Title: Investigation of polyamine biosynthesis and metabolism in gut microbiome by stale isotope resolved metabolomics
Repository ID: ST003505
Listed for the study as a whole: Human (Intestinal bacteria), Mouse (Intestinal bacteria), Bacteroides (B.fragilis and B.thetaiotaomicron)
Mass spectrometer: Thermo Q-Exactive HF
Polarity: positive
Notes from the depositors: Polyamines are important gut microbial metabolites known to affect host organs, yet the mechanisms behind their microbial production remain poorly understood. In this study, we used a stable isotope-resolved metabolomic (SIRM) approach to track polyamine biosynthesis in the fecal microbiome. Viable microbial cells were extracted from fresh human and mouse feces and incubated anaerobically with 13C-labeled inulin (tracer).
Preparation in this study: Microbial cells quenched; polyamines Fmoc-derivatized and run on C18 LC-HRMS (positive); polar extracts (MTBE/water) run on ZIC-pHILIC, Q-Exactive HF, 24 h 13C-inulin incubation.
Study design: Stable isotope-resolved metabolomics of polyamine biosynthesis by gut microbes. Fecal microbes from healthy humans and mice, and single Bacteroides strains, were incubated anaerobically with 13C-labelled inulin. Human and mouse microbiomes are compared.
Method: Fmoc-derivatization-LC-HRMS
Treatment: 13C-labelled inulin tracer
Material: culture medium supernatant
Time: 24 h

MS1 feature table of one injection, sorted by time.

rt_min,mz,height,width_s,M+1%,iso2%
17.22,131.165,6.8e5,14,-,-
17.22,130.119,5.8e5,5,-,-
17.22,130.167,4.8e5,9,-,-
17.23,130.164,1.8e6,43,-,-
17.23,79.055,1.7e6,2,-,-
17.23,136.021,1.8e6,2,-,-
17.24,120.024,2.2e6,4,10,-
17.25,89.060,2.9e6,4,-,-
17.25,113.964,2.8e6,7,-,-
17.25,106.992,9.9e5,4,-,-
17.26,79.055,1.7e6,1,-,-
17.26,114.091,2.8e6,14,-,-
17.26,130.199,5.6e5,4,-,-
17.27,89.060,3.0e6,1,-,-
17.27,91.039,1.7e6,3,-,-
17.27,116.053,1.7e6,8,-,-
17.28,79.055,1.8e6,4,-,-
17.28,130.008,1.7e6,2,-,-
17.28,89.060,2.8e6,2,-,-
17.28,128.951,1.7e6,9,-,-
17.28,101.096,1.5e6,4,-,-
17.30,102.128,2.9e6,1,-,-
17.30,89.060,3.0e6,4,-,-
17.30,91.039,1.7e6,2,-,-
17.30,106.992,1.1e6,4,-,-
17.30,108.053,9.4e5,12,-,-
17.31,120.024,2.0e6,2,-,-
17.31,131.156,7.0e5,9,-,-
17.32,128.951,1.7e6,2,-,-
17.32,139.112,1.5e6,6,-,-
17.32,102.092,7.3e5,71,-,-
17.33,130.199,5.4e5,4,-,-
17.34,79.055,1.6e6,2,-,-
17.34,130.154,1.4e6,9,-,-
17.35,115.112,1.0e6,11,-,-
17.35,149.045,6.4e5,5,-,-
17.35,79.055,1.7e6,2,-,-
17.35,130.966,1.2e6,12,-,-
17.36,91.039,1.7e6,2,-,-
17.36,85.065,9.1e5,10,8,-
17.36,148.977,5.1e5,10,-,-
17.37,141.958,1.6e6,2,2,-
17.37,102.013,9.5e5,2,-,-
17.37,130.119,4.7e5,2,-,-
17.38,89.060,3.0e6,2,-,-
17.38,130.155,1.6e6,4,-,-
17.38,91.039,1.6e6,2,-,-
17.38,130.008,1.5e6,3,-,-
17.38,115.112,9.4e5,1,10,-
17.39,102.013,9.1e5,68,-,-
17.39,129.127,8.1e5,56,-,-
17.39,130.154,1.3e6,8,-,-
17.39,149.977,6.9e5,91,-,-
17.40,102.128,2.5e6,5,-,-
17.40,79.055,1.8e6,6,-,-
17.40,88.113,1.3e6,3,-,-
17.40,130.199,5.2e5,3,7,-
17.41,85.065,8.6e5,5,-,-
17.42,106.992,1.0e6,4,-,-
17.42,120.024,1.9e6,2,8,4
17.42,139.112,1.4e6,3,-,-
17.43,81.070,2.1e6,4,-,-
17.43,130.966,1.6e6,6,-,-
17.44,101.096,1.6e6,5,-,-
17.44,130.154,1.2e6,10,-,-
17.45,120.024,1.8e6,2,12,-
17.45,116.053,1.7e6,7,-,-
17.46,136.021,1.8e6,5,-,-
17.46,85.065,8.7e5,4,-,-
17.46,148.977,7.1e5,8,-,-
17.46,149.045,5.6e5,4,-,-
17.46,91.039,1.8e6,10,-,-
17.46,101.096,1.5e6,5,-,-
17.47,102.128,2.1e6,3,-,-
17.48,120.024,1.7e6,1,-,-
17.49,130.966,1.7e6,3,-,-
17.50,79.055,1.8e6,5,-,-
17.50,106.992,9.0e5,5,-,-
17.51,81.070,2.0e6,2,-,-
17.51,149.045,5.9e5,3,-,-
17.51,87.004,6.4e5,14,-,-
17.52,120.024,1.7e6,7,-,-
17.52,110.020,5.2e5,3,-,-
17.54,83.086,7.9e5,8,-,-
17.54,139.112,1.4e6,7,-,-
17.55,102.128,2.1e6,7,-,-
17.55,148.977,6.9e5,3,-,-
17.55,136.021,1.7e6,3,-,-
17.56,149.045,5.7e5,4,-,-
17.58,115.112,1.2e6,13,-,-
17.58,79.055,1.8e6,2,11,-
17.59,136.021,1.7e6,2,-,-
17.59,91.039,1.7e6,3,-,-
17.59,135.117,1.2e6,77,-,-
17.60,136.021,1.7e6,2,-,-
17.60,148.977,8.6e5,4,-,-
17.60,99.014,5.1e5,29,-,-
17.61,88.113,1.1e6,10,-,-
17.62,91.039,1.6e6,1,-,-
17.62,130.008,1.4e6,5,-,-
17.63,81.070,2.3e6,6,-,-
17.63,137.132,9.1e5,14,-,-
17.63,85.065,9.0e5,9,-,-
17.63,79.055,1.8e6,4,-,-
17.63,91.039,1.7e6,4,-,-
17.63,101.096,1.4e6,1,-,-
17.63,149.045,5.8e5,4,-,-
17.64,141.958,2.9e6,32,-,-
17.64,91.039,1.6e6,2,-,-
17.65,116.053,1.7e6,10,-,-
17.65,136.021,1.6e6,1,-,-
17.66,130.966,2.1e6,15,-,-
17.66,85.065,8.1e5,1,-,-
17.67,139.112,1.5e6,4,-,-
17.67,130.154,1.0e6,7,-,-
17.67,148.977,8.9e5,3,-,-
17.68,130.154,9.6e5,11,-,-
17.68,97.515,5.6e5,22,-,-
17.69,149.045,6.1e5,9,-,-
17.70,102.128,2.0e6,13,-,-
17.71,250.972,8.4e5,57,-,-
17.71,91.039,1.8e6,12,-,-
17.71,85.065,9.3e5,4,-,-
17.71,87.081,8.5e5,8,-,-
17.71,111.968,5.5e5,30,-,-
17.72,136.021,1.8e6,4,-,-
17.72,131.974,1.2e6,43,-,-
17.72,148.977,8.9e5,5,-,-
17.73,139.112,1.4e6,2,-,-
17.74,129.127,8.2e5,39,-,-
17.75,81.070,2.2e6,7,-,-
17.75,136.021,1.8e6,2,-,-
17.75,116.053,1.5e6,2,4,-
17.76,114.091,2.7e6,145,-,-
17.77,137.132,8.8e5,7,-,-
17.77,106.992,8.4e5,4,-,-
17.78,88.113,9.6e5,6,-,-
17.78,148.977,8.1e5,4,-,-
17.79,130.008,1.3e6,3,-,-
17.80,87.081,7.5e5,4,-,-
17.83,81.070,2.1e6,2,-,-
17.83,130.966,2.1e6,8,-,-
17.83,136.021,1.6e6,3,-,-
17.83,176.972,6.3e5,85,-,-
17.83,130.008,1.5e6,5,-,-
17.83,137.132,9.2e5,12,-,-
17.84,159.969,1.3e6,52,-,-
17.84,79.055,1.8e6,1,-,-
17.84,99.513,5.0e5,11,-,-
17.85,130.155,8.4e5,8,-,-
17.86,139.112,1.4e6,7,-,-
17.87,115.112,1.1e6,19,-,-
17.88,79.055,1.9e6,4,-,-
17.88,81.070,2.3e6,5,-,-
17.88,136.021,1.8e6,4,-,-
17.89,120.024,1.4e6,4,-,-
17.89,143.039,8.2e5,20,-,-
17.90,101.096,1.5e6,4,-,-
17.90,130.008,1.3e6,4,-,-
17.90,149.045,5.9e5,7,-,-
17.91,130.154,8.7e5,4,-,-
17.92,85.065,9.0e5,4,-,-
17.94,149.045,5.5e5,2,-,-
17.94,121.101,8.3e5,73,-,-
17.95,91.039,1.8e6,9,-,-
17.95,95.086,6.1e5,23,-,-
17.95,139.112,1.5e6,2,-,-
17.95,115.112,1.1e6,2,-,-
17.96,130.966,2.1e6,5,3,-
17.96,136.021,1.8e6,10,-,-
17.96,79.055,1.7e6,1,-,-
17.96,130.154,9.3e5,5,-,-
17.96,148.977,8.9e5,6,-,-
17.96,88.113,9.1e5,81,-,-
17.98,149.978,5.7e5,3,5,-
17.98,130.966,1.9e6,2,-,-
17.98,120.024,1.6e6,8,12,-
17.98,130.155,8.0e5,4,-,-
17.99,130.008,1.3e6,5,-,-
18.00,97.101,6.5e5,76,-,-
18.00,301.058,6.3e5,192,-,-
18.01,137.132,1.0e6,7,-,-
18.01,149.045,5.7e5,5,-,-
18.02,116.053,1.7e6,17,-,-
18.02,148.977,7.4e5,3,-,-
18.02,85.065,8.9e5,7,-,-
18.02,130.154,7.7e5,7,-,-
18.03,91.039,1.8e6,3,-,-
18.04,87.081,8.3e5,15,-,-
18.05,79.055,1.9e6,9,-,-
18.05,113.096,5.9e5,130,-,-
18.06,101.096,1.7e6,10,-,-
18.07,141.958,1.8e6,7,-,-
18.07,130.966,1.7e6,4,-,-
18.08,136.021,1.7e6,2,-,-
18.10,130.966,1.8e6,4,-,-
18.10,116.053,1.7e6,7,2,-
18.10,136.021,1.6e6,1,-,-
18.10,143.039,9.3e5,22,-,-
18.10,148.977,7.8e5,4,-,-
18.12,121.101,8.4e5,12,-,-
18.12,106.992,8.3e5,19,-,-
18.12,149.045,6.1e5,5,-,-
18.12,91.039,1.9e6,5,-,-
18.12,136.021,1.6e6,1,-,-
18.12,130.008,1.3e6,3,-,-
18.14,130.154,7.1e5,5,-,-
18.15,139.112,1.4e6,4,-,-
18.15,87.081,8.6e5,9,-,-
18.16,129.127,8.3e5,8,-,-
18.16,87.045,6.2e5,59,-,-
18.16,109.101,5.5e5,103,-,-
18.17,130.966,1.6e6,3,-,-
18.17,120.024,1.5e6,9,-,-
18.17,181.064,6.5e5,202,-,-
18.18,148.977,8.2e5,4,5,-
18.18,130.155,6.6e5,3,-,-
18.18,79.055,1.9e6,3,-,-
18.18,101.096,1.6e6,8,-,-
18.19,130.008,1.3e6,4,-,-
18.19,372.100,9.7e5,193,-,-
18.19,145.122,4.9e5,187,-,-
18.19,143.143,8.9e5,147,-,-
18.20,159.065,7.4e5,125,-,-
18.20,130.154,6.9e5,8,-,-
18.20,95.086,6.3e5,61,-,-
18.22,101.096,1.5e6,2,-,-
18.23,139.112,1.3e6,1,-,-
18.23,130.155,6.5e5,3,-,-
18.23,149.045,6.2e5,4,-,-
18.23,101.096,1.6e6,2,-,-
18.24,130.966,1.6e6,7,3,-
18.24,120.024,1.5e6,7,-,-
18.24,148.977,7.7e5,3,-,-
18.24,91.039,1.9e6,16,-,-
18.25,79.055,2.0e6,5,-,-
18.26,153.127,3.0e6,173,-,-
18.26,130.008,1.2e6,2,-,-
18.26,98.512,2.6e6,1,-,-
18.27,149.045,6.5e5,3,-,-
18.27,299.078,6.3e5,165,-,-
18.28,81.070,2.4e6,2,8,-
18.28,101.096,1.6e6,12,-,-
18.28,137.132,9.5e5,20,15,-
18.28,87.081,8.6e5,3,-,-
18.28,83.086,8.0e5,59,-,-
18.28,130.154,6.6e5,5,-,-
18.28,105.053,4.9e5,16,-,-
18.29,116.053,1.8e6,19,2,-
18.30,139.112,1.5e6,7,-,-
18.30,109.101,5.4e5,6,-,-
18.31,129.127,8.4e5,8,-,-
18.32,79.055,1.9e6,3,-,-
18.32,115.112,1.3e6,46,-,-
18.34,149.045,6.3e5,6,5,-
18.34,100.084,5.4e5,204,-,-
18.35,130.008,1.3e6,5,-,-
18.35,141.958,1.1e6,6,-,-
18.36,87.081,7.4e5,5,-,-
18.36,137.060,6.2e5,110,-,-
18.38,98.512,2.6e6,2,-,-
18.38,102.128,1.4e6,7,-,-
18.38,120.024,1.4e6,11,-,-
18.38,88.076,4.9e5,105,-,-
18.39,98.512,1.9e6,1,-,-
18.39,109.101,5.3e5,15,-,-
18.40,97.102,6.5e5,28,-,-
18.40,141.958,1.0e6,7,-,-
18.41,130.154,6.5e5,9,-,-
18.42,130.008,1.3e6,9,-,-
18.43,87.081,7.5e5,3,-,-
18.43,149.045,5.6e5,2,-,-
18.44,106.992,7.2e5,2,-,-
18.45,130.154,5.8e5,6,-,-
18.46,98.512,1.7e6,3,-,-
18.46,102.128,1.3e6,16,-,-
18.46,150.026,9.2e5,19,-,-
18.46,85.065,9.8e5,4,-,-
18.46,148.977,6.9e5,3,4,-
18.46,102.092,6.5e5,12,-,-
18.47,127.112,7.3e5,44,-,-
18.47,139.112,1.5e6,6,-,-
18.47,298.081,8.2e5,179,-,-
18.47,87.081,8.0e5,7,-,-
18.48,79.055,2.0e6,8,-,-
18.48,101.096,1.6e6,2,-,-
18.48,135.117,1.4e6,35,-,-
18.48,121.101,8.9e5,12,-,-
18.48,106.992,8.5e5,10,-,-
18.50,130.966,1.4e6,3,-,-
18.50,91.039,1.8e6,5,-,-
18.52,120.024,1.3e6,3,-,-
18.52,130.008,1.3e6,2,-,-
18.53,121.101,8.4e5,1,-,-
18.53,130.154,6.9e5,14,-,-
18.54,149.045,6.0e5,6,-,-
18.54,355.069,6.2e5,201,-,-
18.55,121.101,8.3e5,2,-,-
18.55,91.039,1.7e6,1,-,-
18.55,139.112,1.4e6,2,-,-
18.56,79.055,1.9e6,4,-,-
18.56,101.096,1.5e6,11,-,-
18.56,129.127,8.2e5,5,-,-
18.57,141.958,7.9e5,2,-,-
18.58,120.024,1.3e6,8,-,-
18.58,102.013,6.2e5,72,-,-
18.58,87.045,6.0e5,22,-,-
18.58,149.045,5.5e5,2,-,-
18.59,91.039,1.8e6,5,-,-
18.59,83.086,6.9e5,5,-,-
18.59,121.101,6.4e5,1,-,-
18.59,130.966,1.2e6,20,-,-
18.60,79.055,2.0e6,4,-,-
18.60,87.081,7.6e5,5,-,-
18.60,97.101,5.6e5,2,-,-
18.60,148.977,5.5e5,10,-,-
18.60,300.060,8.3e5,200,-,-
18.62,136.021,1.7e6,14,-,-
18.62,80.050,9.4e5,7,-,-
18.63,127.112,6.6e5,3,-,-
18.64,143.107,4.8e5,211,-,-
18.64,79.055,1.7e6,1,-,-
18.64,129.127,8.0e5,3,-,-
18.65,106.992,7.2e5,2,-,-
18.66,85.065,8.4e5,2,-,-
18.66,83.086,7.7e5,5,-,-
18.66,79.055,2.0e6,3,-,-
18.66,130.008,1.3e6,16,-,-
18.66,149.045,5.9e5,6,-,-
18.67,281.051,1.2e6,202,-,-
18.68,81.070,2.1e6,3,-,-
18.68,148.977,4.9e5,3,-,-
18.68,87.081,8.2e5,6,-,-
18.70,116.053,1.7e6,19,-,-
18.70,120.024,1.1e6,3,-,-
18.70,106.992,7.9e5,8,-,-
18.70,149.045,5.9e5,6,-,-
18.71,373.097,6.2e5,190,-,-
18.72,79.055,1.9e6,4,-,-
18.72,87.044,5.7e5,11,-,-
18.72,148.977,4.9e5,2,-,-
18.73,101.096,1.4e6,3,-,-
18.73,118.086,5.0e5,4,-,-
18.74,120.024,1.3e6,3,-,-
18.75,113.964,1.7e6,6,-,-
18.76,143.039,6.8e5,38,-,-
18.76,148.977,4.9e5,10,-,-
18.78,102.128,1.3e6,6,-,-
18.78,130.154,6.2e5,13,-,-
18.78,91.039,1.9e6,10,4,-
18.78,87.081,8.6e5,9,-,-
18.79,121.101,8.8e5,17,-,-
18.80,130.154,5.5e5,8,-,-
18.81,91.039,1.8e6,3,-,-
18.81,120.024,1.2e6,4,-,-
18.82,79.055,2.0e6,4,-,-
18.82,101.096,1.6e6,5,-,-
18.83,149.977,6.3e5,18,-,-
18.83,127.112,7.1e5,23,-,-
18.84,141.958,5.9e5,12,-,-
18.84,130.155,5.5e5,5,-,-
18.85,79.055,1.8e6,3,-,-
18.87,136.021,1.8e6,41,-,-
18.88,111.117,6.0e5,123,-,-
18.88,102.092,6.2e5,5,-,-
18.88,87.045,6.0e5,8,-,-
18.90,91.039,1.9e6,5,-,-
18.90,129.127,9.4e5,16,-,-
18.90,139.112,1.4e6,4,-,-
18.90,120.024,1.3e6,4,-,-
18.90,130.966,1.0e6,3,-,-
18.91,130.154,5.3e5,3,-,-
18.92,148.977,5.2e5,5,-,-
18.92,109.101,5.2e5,26,-,-
18.93,130.008,1.2e6,13,-,-
18.93,108.053,9.0e5,3,5,-
18.94,121.101,8.3e5,5,-,-
18.95,139.112,1.4e6,3,-,-
18.95,137.132,1.0e6,20,-,-
18.95,106.992,7.7e5,8,-,-
18.95,81.070,2.2e6,2,-,-
18.95,91.039,1.7e6,2,-,-
18.95,102.128,1.2e6,2,-,-
18.97,149.045,7.0e5,8,-,-
18.97,225.042,5.8e5,187,-,-
18.98,106.992,7.1e5,2,-,-
18.99,115.112,1.2e6,12,-,-
19.00,116.053,1.7e6,17,-,-
19.00,106.992,7.6e5,4,-,-
19.00,130.154,5.6e5,9,-,-
19.01,79.055,1.9e6,3,-,-
19.01,87.045,5.8e5,14,-,-
19.02,91.039,1.8e6,13,-,-
19.02,102.092,6.4e5,16,-,-
19.02,139.112,1.4e6,5,-,-
19.02,98.512,1.1e6,5,-,-
19.02,150.026,9.0e5,10,3,-
19.03,81.070,2.2e6,2,-,-
19.03,121.101,8.3e5,2,-,-
19.04,97.101,6.8e5,47,-,-
